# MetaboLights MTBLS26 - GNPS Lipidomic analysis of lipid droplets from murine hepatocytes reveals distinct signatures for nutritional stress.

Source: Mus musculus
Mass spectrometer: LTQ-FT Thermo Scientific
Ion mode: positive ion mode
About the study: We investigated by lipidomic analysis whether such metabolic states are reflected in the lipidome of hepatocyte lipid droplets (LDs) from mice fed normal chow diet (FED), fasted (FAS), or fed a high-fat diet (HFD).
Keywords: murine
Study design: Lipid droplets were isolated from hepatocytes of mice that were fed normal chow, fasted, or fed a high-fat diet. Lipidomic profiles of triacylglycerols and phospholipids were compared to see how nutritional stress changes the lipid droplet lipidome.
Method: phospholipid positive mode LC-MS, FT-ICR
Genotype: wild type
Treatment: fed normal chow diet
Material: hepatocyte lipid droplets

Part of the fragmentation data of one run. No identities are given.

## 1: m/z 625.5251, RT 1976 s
Peak m/z | 204.995 | 264.267 | 327.283 | 328.183 | 463.234 | 464.346 | 556.868 | 558.049 | 569.721 | 590.604 | 608.207
int | 24 | 55 | 221 | 371 | 308 | 1000 | 81 | 22 | 22 | 36 | 88

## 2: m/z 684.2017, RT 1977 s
Peak m/z | 207.017 | 281.107 | 341.061 | 355.057 | 410.408 | 428.974 | 522.367 | 666.547
int | 24 | 46 | 306 | 216 | 44 | 1000 | 50 | 46

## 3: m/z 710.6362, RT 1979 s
Peak m/z | 409.309 | 411.387 | 413.358 | 437.206 | 439.416 | 465.540 | 549.451 | 551.495 | 573.684 | 577.537 | 603.681 | 692.412 | 693.570
int | 30 | 589 | 48 | 1000 | 788 | 182 | 521 | 25 | 47 | 688 | 53 | 39 | 91

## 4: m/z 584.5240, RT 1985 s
Peak m/z | 285.271 | 311.127 | 313.320 | 369.455 | 395.226 | 409.228 | 420.962 | 423.368 | 437.403 | 438.145 | 439.418 | 440.504 | 465.511 | 479.091 | 515.601 | 517.063 | 532.636 | 537.853 | 549.554 | 564.727 | 567.086
int | 446 | 1000 | 540 | 30 | 65 | 93 | 90 | 133 | 66 | 68 | 202 | 136 | 405 | 28 | 91 | 133 | 29 | 76 | 374 | 41 | 432

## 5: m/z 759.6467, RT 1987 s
Peak m/z | 185.135 | 221.019 | 281.023 | 282.067 | 415.080 | 416.000 | 430.076 | 503.030 | 503.873 | 611.869 | 613.587 | 656.496 | 677.600 | 690.589 | 712.455
int | 61 | 166 | 1000 | 428 | 125 | 34 | 303 | 261 | 580 | 96 | 65 | 80 | 71 | 67 | 28

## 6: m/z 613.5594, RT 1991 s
Peak m/z | 269.070 | 313.171 | 314.238 | 339.287 | 340.244 | 341.277 | 355.099 | 356.082 | 357.056 | 358.006 | 371.839 | 452.436 | 506.049 | 544.722 | 545.847 | 566.857 | 578.348 | 578.849 | 579.911 | 595.354 | 595.943 | 596.515
int | 144 | 413 | 341 | 193 | 227 | 279 | 122 | 924 | 1000 | 832 | 89 | 211 | 61 | 133 | 204 | 55 | 464 | 123 | 153 | 104 | 265 | 161

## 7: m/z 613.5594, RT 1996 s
Peak m/z | 268.949 | 282.093 | 313.266 | 314.291 | 340.272 | 342.201 | 355.126 | 356.148 | 357.105 | 358.124 | 447.039 | 451.536 | 452.275 | 452.951 | 465.047 | 480.225 | 531.044 | 545.561 | 566.440 | 578.552 | 595.731 | 596.336
int | 42 | 54 | 287 | 239 | 218 | 189 | 186 | 512 | 688 | 1000 | 44 | 72 | 75 | 45 | 76 | 61 | 50 | 141 | 119 | 173 | 228 | 105

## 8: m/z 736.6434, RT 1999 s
Peak m/z | 263.240 | 411.343 | 437.272 | 439.270 | 463.289 | 465.426 | 491.320 | 575.545 | 577.578 | 603.403 | 701.755 | 719.561
int | 62 | 31 | 303 | 627 | 1000 | 228 | 25 | 915 | 49 | 22 | 22 | 104

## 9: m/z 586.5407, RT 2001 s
Peak m/z | 285.103 | 313.183 | 315.319 | 327.322 | 341.277 | 383.182 | 397.285 | 402.689 | 411.314 | 425.370 | 427.871 | 439.412 | 440.399 | 453.327 | 467.369 | 517.773 | 518.952 | 541.224 | 551.447 | 568.577
int | 116 | 1000 | 71 | 56 | 89 | 29 | 254 | 50 | 55 | 532 | 57 | 532 | 58 | 96 | 384 | 144 | 74 | 63 | 240 | 191

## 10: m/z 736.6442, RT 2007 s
Peak m/z | 263.251 | 437.391 | 439.387 | 463.291 | 465.423 | 491.326 | 575.399 | 701.616 | 719.486
int | 54 | 249 | 778 | 1000 | 227 | 26 | 738 | 37 | 150

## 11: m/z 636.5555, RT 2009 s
Peak m/z | 337.143 | 338.945 | 340.140 | 369.319 | 490.862 | 535.364 | 567.811 | 601.421 | 619.383
int | 139 | 221 | 44 | 37 | 35 | 21 | 69 | 977 | 1000

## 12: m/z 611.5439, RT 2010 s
Peak m/z | 221.114 | 222.078 | 267.041 | 267.938 | 281.063 | 282.034 | 313.200 | 314.220 | 340.317 | 355.012 | 356.005 | 370.843 | 372.056 | 576.398 | 577.893 | 593.364 | 593.935 | 594.574
int | 49 | 83 | 141 | 36 | 67 | 44 | 39 | 37 | 32 | 719 | 1000 | 35 | 29 | 119 | 26 | 24 | 33 | 31

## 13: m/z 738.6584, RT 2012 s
Peak m/z | 439.301 | 440.438 | 464.380 | 465.294 | 467.237 | 549.507 | 577.442 | 721.365
int | 721 | 40 | 48 | 1000 | 138 | 34 | 660 | 79

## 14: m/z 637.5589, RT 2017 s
Peak m/z | 221.182 | 311.273 | 340.142 | 396.182 | 448.364 | 466.329 | 489.000 | 569.818 | 578.909 | 602.565 | 619.868 | 620.468 | 626.782
int | 41 | 40 | 88 | 36 | 40 | 93 | 36 | 41 | 42 | 927 | 110 | 1000 | 99

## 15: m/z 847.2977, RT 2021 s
Peak m/z | 245.273 | 377.091 | 547.441 | 549.514 | 551.413 | 573.451 | 575.549 | 601.545 | 689.782 | 709.498 | 734.948 | 811.532 | 829.634
int | 71 | 27 | 145 | 363 | 83 | 1000 | 730 | 266 | 50 | 41 | 68 | 207 | 479

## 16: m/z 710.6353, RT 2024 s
Peak m/z | 393.131 | 409.348 | 411.239 | 428.861 | 436.197 | 436.749 | 437.275 | 439.347 | 465.542 | 549.322 | 577.453 | 642.507 | 693.270 | 693.895
int | 38 | 60 | 542 | 24 | 34 | 85 | 1000 | 491 | 79 | 483 | 291 | 23 | 239 | 46

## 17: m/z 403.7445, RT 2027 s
Peak m/z | 161.091 | 175.049 | 237.127 | 257.916 | 263.273 | 266.900 | 268.000 | 307.041 | 328.740 | 334.791 | 335.884 | 343.089 | 344.091 | 345.867 | 356.897 | 367.030 | 368.356 | 385.239 | 386.138
int | 29 | 80 | 73 | 125 | 37 | 139 | 40 | 169 | 176 | 431 | 296 | 114 | 30 | 63 | 245 | 68 | 139 | 1000 | 521

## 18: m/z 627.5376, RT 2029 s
Peak m/z | 327.319 | 328.230 | 465.291 | 466.332 | 592.412 | 610.392
int | 128 | 77 | 276 | 1000 | 25 | 60

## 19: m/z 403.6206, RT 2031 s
Peak m/z | 226.943 | 251.091 | 252.273 | 253.128 | 258.000 | 259.182 | 266.909 | 303.273 | 328.691 | 334.849 | 335.815 | 343.004 | 343.951 | 356.892 | 379.818 | 384.727 | 385.325 | 386.411
int | 135 | 23 | 20 | 58 | 20 | 26 | 30 | 31 | 122 | 1000 | 110 | 81 | 44 | 140 | 23 | 24 | 454 | 56

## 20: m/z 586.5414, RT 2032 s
Peak m/z | 299.134 | 313.235 | 369.273 | 397.348 | 425.325 | 427.055 | 439.248 | 453.269 | 467.395 | 517.737 | 518.826 | 533.417 | 540.228 | 540.909 | 544.091 | 544.636 | 551.594 | 565.044 | 566.091 | 569.261
int | 64 | 1000 | 23 | 228 | 541 | 74 | 511 | 125 | 479 | 158 | 161 | 59 | 57 | 22 | 29 | 30 | 64 | 59 | 22 | 98

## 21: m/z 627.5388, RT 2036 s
Peak m/z | 327.237 | 328.123 | 356.413 | 465.277 | 466.334 | 558.781 | 592.573 | 610.380
int | 155 | 167 | 23 | 299 | 1000 | 55 | 34 | 147

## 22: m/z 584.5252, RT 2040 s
Peak m/z | 197.000 | 253.000 | 285.272 | 311.274 | 313.233 | 355.364 | 369.328 | 405.364 | 423.420 | 425.325 | 437.503 | 439.346 | 451.709 | 465.404 | 515.771 | 531.364 | 537.909 | 549.008 | 549.540 | 566.379 | 567.064 | 567.636
int | 62 | 59 | 1000 | 536 | 522 | 69 | 168 | 268 | 820 | 222 | 206 | 543 | 280 | 641 | 117 | 54 | 58 | 585 | 325 | 481 | 468 | 56

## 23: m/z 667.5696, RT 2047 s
Peak m/z | 367.219 | 368.390 | 369.289 | 370.271 | 393.013 | 394.042 | 464.455 | 506.440 | 515.818 | 599.773 | 632.536 | 649.867 | 650.551
int | 732 | 1000 | 367 | 532 | 285 | 169 | 36 | 174 | 43 | 302 | 175 | 130 | 231

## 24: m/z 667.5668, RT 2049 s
Peak m/z | 265.273 | 341.142 | 367.311 | 368.254 | 369.446 | 393.287 | 395.407 | 396.180 | 422.770 | 506.455 | 515.858 | 531.143 | 576.588 | 599.898 | 621.792 | 632.572 | 650.557
int | 31 | 77 | 1000 | 698 | 140 | 172 | 69 | 150 | 73 | 40 | 97 | 75 | 99 | 309 | 200 | 106 | 319

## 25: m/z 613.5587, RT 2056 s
Peak m/z | 269.163 | 270.261 | 282.245 | 313.253 | 314.285 | 339.259 | 340.355 | 341.330 | 342.327 | 354.882 | 356.158 | 357.022 | 358.125 | 371.987 | 438.315 | 453.048 | 545.771 | 567.637 | 578.622 | 595.672 | 596.446 | 600.093
int | 154 | 87 | 163 | 292 | 179 | 165 | 201 | 187 | 207 | 327 | 428 | 1000 | 815 | 101 | 142 | 69 | 124 | 92 | 470 | 177 | 335 | 156

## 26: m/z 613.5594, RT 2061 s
Peak m/z | 221.084 | 267.147 | 282.069 | 314.243 | 339.329 | 340.252 | 342.211 | 355.110 | 356.126 | 357.163 | 358.042 | 359.086 | 372.817 | 452.132 | 466.448 | 479.357 | 480.146 | 544.867 | 545.920 | 578.531 | 584.775 | 595.915
int | 83 | 59 | 98 | 255 | 181 | 283 | 264 | 118 | 919 | 627 | 1000 | 70 | 78 | 274 | 94 | 145 | 69 | 58 | 96 | 453 | 51 | 109

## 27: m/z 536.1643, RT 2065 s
Peak m/z | 221.031 | 281.024 | 298.790 | 502.878 | 518.744
int | 38 | 491 | 31 | 320 | 1000

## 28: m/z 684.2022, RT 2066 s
Peak m/z | 267.043 | 325.161 | 341.079 | 355.066 | 383.299 | 384.334 | 428.940 | 444.986 | 522.507 | 578.320 | 623.759 | 666.554
int | 59 | 22 | 333 | 199 | 41 | 44 | 1000 | 42 | 38 | 23 | 27 | 35

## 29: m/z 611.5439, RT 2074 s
Peak m/z | 221.137 | 222.191 | 267.032 | 268.039 | 281.141 | 282.116 | 286.090 | 311.276 | 314.300 | 355.004 | 355.977 | 372.017 | 543.005 | 576.455 | 593.899 | 594.487
int | 72 | 39 | 39 | 66 | 52 | 49 | 23 | 21 | 54 | 732 | 1000 | 94 | 21 | 128 | 49 | 20

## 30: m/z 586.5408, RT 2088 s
Peak m/z | 313.242 | 327.324 | 411.130 | 424.815 | 425.428 | 426.961 | 437.407 | 438.684 | 439.353 | 441.818 | 442.771 | 453.319 | 467.385 | 481.396 | 494.364 | 495.675 | 518.909 | 528.727 | 551.424 | 568.727 | 569.497
int | 1000 | 56 | 71 | 103 | 795 | 59 | 77 | 45 | 639 | 22 | 67 | 392 | 384 | 60 | 28 | 82 | 89 | 26 | 270 | 24 | 110

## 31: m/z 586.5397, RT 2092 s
Peak m/z | 304.224 | 313.131 | 327.134 | 341.242 | 397.401 | 411.147 | 425.302 | 439.322 | 453.368 | 467.397 | 517.775 | 518.876 | 540.047 | 551.448 | 568.978
int | 37 | 1000 | 55 | 119 | 131 | 97 | 444 | 358 | 217 | 259 | 89 | 177 | 53 | 129 | 290

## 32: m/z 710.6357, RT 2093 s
Peak m/z | 313.138 | 321.139 | 411.361 | 423.402 | 437.345 | 439.407 | 465.343 | 493.505 | 549.444 | 577.530 | 591.416 | 593.505 | 642.721 | 692.689 | 693.457
int | 21 | 46 | 514 | 24 | 1000 | 528 | 234 | 31 | 781 | 460 | 31 | 37 | 96 | 42 | 208

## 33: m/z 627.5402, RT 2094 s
Peak m/z | 327.209 | 328.261 | 356.317 | 465.317 | 466.371 | 468.264 | 558.806 | 592.605 | 609.553 | 610.464
int | 121 | 173 | 35 | 361 | 1000 | 25 | 22 | 34 | 24 | 138

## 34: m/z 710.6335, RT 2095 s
Peak m/z | 411.267 | 425.145 | 437.356 | 439.410 | 465.442 | 549.318 | 559.962 | 577.562 | 616.952 | 642.765 | 693.114
int | 495 | 22 | 1000 | 545 | 256 | 453 | 29 | 404 | 20 | 85 | 237

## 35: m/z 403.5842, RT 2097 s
Peak m/z | 227.062 | 240.988 | 251.138 | 254.943 | 256.129 | 257.955 | 277.052 | 292.947 | 294.131 | 310.143 | 315.047 | 331.099 | 334.864 | 335.959 | 342.953 | 344.776 | 356.958 | 360.143 | 367.140 | 384.872 | 385.458 | 386.240
int | 134 | 160 | 51 | 165 | 61 | 42 | 44 | 43 | 66 | 49 | 66 | 105 | 1000 | 49 | 42 | 42 | 264 | 52 | 49 | 170 | 395 | 408

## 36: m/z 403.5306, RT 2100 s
Peak m/z | 147.043 | 227.273 | 241.046 | 249.134 | 251.316 | 253.091 | 259.138 | 285.147 | 329.055 | 334.812 | 335.985 | 357.096 | 382.737 | 385.312 | 386.343
int | 52 | 22 | 48 | 55 | 36 | 66 | 64 | 57 | 249 | 1000 | 113 | 139 | 107 | 513 | 333

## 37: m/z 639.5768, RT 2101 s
Peak m/z | 339.228 | 340.230 | 341.322 | 342.286 | 365.272 | 366.304 | 367.197 | 368.273 | 464.091 | 478.410 | 479.000 | 487.091 | 524.772 | 551.727 | 570.545 | 571.668 | 593.727 | 602.182 | 604.504 | 622.507
int | 279 | 618 | 1000 | 701 | 107 | 252 | 254 | 43 | 50 | 77 | 39 | 39 | 84 | 34 | 41 | 342 | 45 | 48 | 315 | 215
